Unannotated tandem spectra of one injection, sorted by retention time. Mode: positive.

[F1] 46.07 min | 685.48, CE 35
313.47 3
317.41 15
318.44 3
323.74 3
471.40 4
489.41 10
507.12 4
573.47 100
574.57 6
633.37 3

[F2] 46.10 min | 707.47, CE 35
315.40 1
317.41 4
337.44 1
521.46 2
539.52 1
577.36 2
595.52 100
596.60 18
613.51 2
689.54 2

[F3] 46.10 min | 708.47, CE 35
317.19 5
318.49 1
559.54 1
577.46 2
578.36 1
579.59 1
595.49 100
596.51 34
597.52 20
690.66 1

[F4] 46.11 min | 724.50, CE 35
262.40 2
317.37 3
429.04 1
581.09 1
595.45 100
596.46 7
599.66 3
706.83 2
707.51 19

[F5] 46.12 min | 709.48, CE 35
317.24 6
521.60 2
559.47 2
577.42 3
578.53 3
579.36 2
595.53 100
596.47 87
597.48 63
598.52 11

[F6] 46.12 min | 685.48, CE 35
283.45 3
313.31 4
317.36 17
331.38 2
429.36 2
489.33 5
572.83 8
573.47 100
574.63 10
639.14 3

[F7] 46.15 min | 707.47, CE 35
317.23 3
335.38 1
521.51 2
539.47 2
577.65 2
595.51 100
596.54 18
613.69 2
675.40 1
689.31 2

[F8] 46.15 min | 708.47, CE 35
317.41 3
318.46 1
335.38 1
521.35 2
559.61 1
577.54 2
579.62 1
595.51 100
596.48 36
597.55 17

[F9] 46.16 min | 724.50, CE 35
317.34 3
335.33 1
467.30 2
595.46 100
596.45 4
597.54 1
599.31 3
707.36 33

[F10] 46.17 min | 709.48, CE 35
317.33 5
521.47 2
577.57 2
578.58 2
595.53 100
596.53 93
597.54 64
598.49 11
613.64 2
689.43 3

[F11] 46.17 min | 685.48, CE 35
261.69 2
263.46 2
317.42 20
318.21 2
571.66 3
572.89 12
573.59 100
574.51 4
666.62 2
667.57 3

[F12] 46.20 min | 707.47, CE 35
315.38 1
317.41 3
318.42 1
503.60 2
559.56 2
577.61 2
595.50 100
596.55 20
671.49 1
688.39 1

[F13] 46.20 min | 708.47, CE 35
317.47 4
485.62 1
539.49 1
577.62 2
595.48 100
596.51 31
597.53 15
613.59 2
656.28 1
689.31 1

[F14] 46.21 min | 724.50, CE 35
243.32 2
317.26 9
319.33 2
335.45 2
467.29 6
469.51 2
544.72 2
595.45 100
596.34 7
707.41 22

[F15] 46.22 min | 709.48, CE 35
317.27 5
318.46 2
521.69 2
539.76 2
577.58 4
595.50 100
596.51 79
597.51 62
598.56 14
613.51 3

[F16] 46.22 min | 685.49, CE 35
317.38 15
318.43 7
461.20 3
489.30 3
516.72 3
531.01 3
573.45 100
574.49 8
633.32 4
666.34 3

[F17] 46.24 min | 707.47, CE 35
315.41 1
317.30 3
521.47 2
539.48 1
559.56 1
577.49 3
595.47 100
596.57 23
689.35 1

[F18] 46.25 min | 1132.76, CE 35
607.47 1
665.10 2
834.64 1
1043.32 5
1083.60 2
1099.71 1
1101.44 100
1102.28 6

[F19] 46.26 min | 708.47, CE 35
299.32 1
317.36 3
335.03 2
559.68 1
577.44 1
595.48 100
596.43 40
597.63 19
613.45 2
689.59 1

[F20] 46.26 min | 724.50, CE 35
317.20 1
544.64 2
562.32 1
595.50 100
596.46 5
597.48 2
599.45 3
611.55 1
707.36 23
708.43 1

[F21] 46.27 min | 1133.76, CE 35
665.06 1
892.64 2
1043.62 3
1084.24 1
1101.43 100
1102.50 45
1103.63 3

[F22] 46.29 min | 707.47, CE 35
317.39 3
335.44 2
521.41 2
539.51 2
577.60 4
595.48 100
596.59 22
613.74 2
689.36 1

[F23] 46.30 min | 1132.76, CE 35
665.34 2
892.38 3
1043.55 4
1101.50 100
1102.51 4

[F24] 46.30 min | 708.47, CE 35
317.28 4
335.44 1
521.67 1
595.49 100
596.50 37
597.56 16
613.50 1
689.40 2
690.38 1

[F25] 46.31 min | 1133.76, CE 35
665.42 2
666.29 1
1043.50 3
1044.55 2
1101.46 100
1102.49 48
1103.42 1

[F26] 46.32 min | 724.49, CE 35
262.45 1
317.31 5
335.41 1
459.24 1
544.52 1
595.45 100
596.53 3
657.56 2
706.83 6
707.43 21

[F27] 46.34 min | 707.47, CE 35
317.21 3
521.52 3
539.64 1
559.58 2
576.46 1
577.62 3
595.52 100
596.58 22
613.49 2
689.52 2

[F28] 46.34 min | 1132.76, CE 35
665.45 3
892.48 2
1043.48 3
1083.53 2
1101.45 100
1102.49 3

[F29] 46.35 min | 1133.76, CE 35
665.42 2
1043.59 3
1044.57 2
1083.59 2
1101.48 100
1102.49 44

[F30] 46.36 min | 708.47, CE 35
317.20 4
503.54 1
521.31 1
539.61 2
577.50 2
578.62 1
595.47 100
596.46 42
597.49 15
689.55 3

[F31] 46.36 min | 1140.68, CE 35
1010.47 4
1053.78 3
1081.61 100
1082.61 55
1083.66 24
1084.80 4
1111.60 4
1121.64 37
1122.63 20
1123.67 8

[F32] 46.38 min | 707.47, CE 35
315.49 1
317.27 2
429.23 1
503.56 1
521.37 2
577.57 3
595.45 100
596.53 27
613.67 1
689.33 2

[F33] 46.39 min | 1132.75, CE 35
665.39 2
1043.58 4
1083.54 1
1101.41 100
1102.54 5

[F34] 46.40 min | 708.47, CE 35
317.27 4
335.34 2
336.34 1
429.37 1
539.55 1
577.63 1
595.47 100
596.54 45
597.60 14
613.57 2

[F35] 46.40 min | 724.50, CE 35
317.37 2
335.26 2
544.56 1
595.49 100
596.56 4
597.70 2
599.16 3
611.40 2
706.44 4
707.30 21

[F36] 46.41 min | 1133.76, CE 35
665.44 2
666.35 1
1043.46 3
1044.50 3
1083.70 1
1101.46 100
1102.49 53

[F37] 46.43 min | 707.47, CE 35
317.41 3
335.43 1
521.33 1
559.65 1
577.46 3
578.68 2
595.48 100
596.59 24
613.89 2
689.49 1

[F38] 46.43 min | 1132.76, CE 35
665.32 2
1043.46 5
1083.66 3
1101.39 100
1102.43 5

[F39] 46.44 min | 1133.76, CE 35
665.34 2
1043.55 1
1044.58 2
1083.50 2
1084.63 1
1101.45 100
1102.48 54

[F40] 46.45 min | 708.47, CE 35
317.15 3
521.56 2
559.61 2
577.68 4
578.63 1
595.47 100
596.51 37
597.59 17
613.51 2
689.46 2

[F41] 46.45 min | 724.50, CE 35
317.24 2
544.52 1
595.45 100
596.54 8
599.59 1
706.74 2
707.49 21
708.39 1

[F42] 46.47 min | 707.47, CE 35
317.24 4
335.25 1
521.47 2
539.74 2
559.49 2
577.50 2
595.48 100
596.61 24
613.53 1
689.17 1

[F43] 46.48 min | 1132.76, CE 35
665.41 4
892.39 1
1043.41 3
1083.86 1
1101.46 100
1102.68 5

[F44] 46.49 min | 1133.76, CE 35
665.27 1
1043.62 4
1044.64 1
1101.41 100
1102.49 52

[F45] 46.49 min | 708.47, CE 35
315.29 1
317.30 4
335.37 1
541.51 1
577.74 1
595.46 100
596.51 29
597.62 14
613.49 1
689.39 1

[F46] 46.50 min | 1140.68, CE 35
914.49 3
1010.72 5
1053.65 4
1081.61 100
1082.63 55
1083.66 26
1084.66 7
1121.71 46
1122.67 17
1123.65 10

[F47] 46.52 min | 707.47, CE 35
261.31 1
317.32 4
335.41 1
521.61 2
539.69 1
577.52 3
595.52 100
596.59 20
613.53 1
689.42 2

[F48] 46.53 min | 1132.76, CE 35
665.43 4
892.13 2
1043.61 4
1083.75 2
1101.45 100
1102.58 4

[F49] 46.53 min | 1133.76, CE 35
665.34 2
893.48 1
1043.47 3
1044.56 2
1101.45 100
1102.48 49

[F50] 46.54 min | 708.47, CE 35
317.28 3
318.46 1
521.47 1
559.65 1
560.58 1
577.47 2
578.61 1
595.47 100
596.48 41
597.50 18

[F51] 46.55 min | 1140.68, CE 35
914.49 4
1011.66 4
1053.69 5
1081.60 100
1082.69 57
1083.66 24
1084.70 6
1121.67 43
1122.67 23
1123.76 10

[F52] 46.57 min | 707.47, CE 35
243.33 1
317.29 3
335.38 2
471.39 1
521.54 1
577.45 3
595.52 100
596.49 21

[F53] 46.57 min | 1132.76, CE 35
665.38 1
892.52 2
1043.45 4
1083.55 2
1101.41 100
1102.43 4

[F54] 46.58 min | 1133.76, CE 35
665.29 2
892.52 1
1043.37 2
1044.44 3
1083.61 1
1101.46 100
1102.51 47
1103.55 1

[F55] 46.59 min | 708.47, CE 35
317.39 3
318.25 1
485.57 2
559.57 1
577.50 2
595.47 100
596.47 38
597.58 16
614.64 1
689.69 1

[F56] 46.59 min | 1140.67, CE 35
1010.59 5
1053.77 3
1054.73 3
1081.69 100
1082.65 61
1083.58 18
1084.69 7
1121.70 37
1122.72 22
1123.65 9

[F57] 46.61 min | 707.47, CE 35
317.45 5
521.56 3
577.54 3
595.48 100
596.48 25
613.73 1
689.47 1

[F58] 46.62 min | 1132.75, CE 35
665.24 3
892.49 2
1043.08 1
1043.73 2
1083.60 2
1101.45 100
1102.49 4

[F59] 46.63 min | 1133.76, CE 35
665.34 2
1043.55 2
1044.67 3
1084.33 2
1101.47 100
1102.49 58
1103.50 2

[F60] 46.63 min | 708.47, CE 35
317.29 3
335.23 1
539.45 2
559.64 1
577.60 2
595.49 100
596.52 36
597.55 19
613.50 2
689.42 2

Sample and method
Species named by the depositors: Glycine max
Acquired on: LTQ-FT (Thermo Fisher Scientific)
Sample: tissue: green seed; cultivar: Kamogawashichiri; organism: Glycine max
Title: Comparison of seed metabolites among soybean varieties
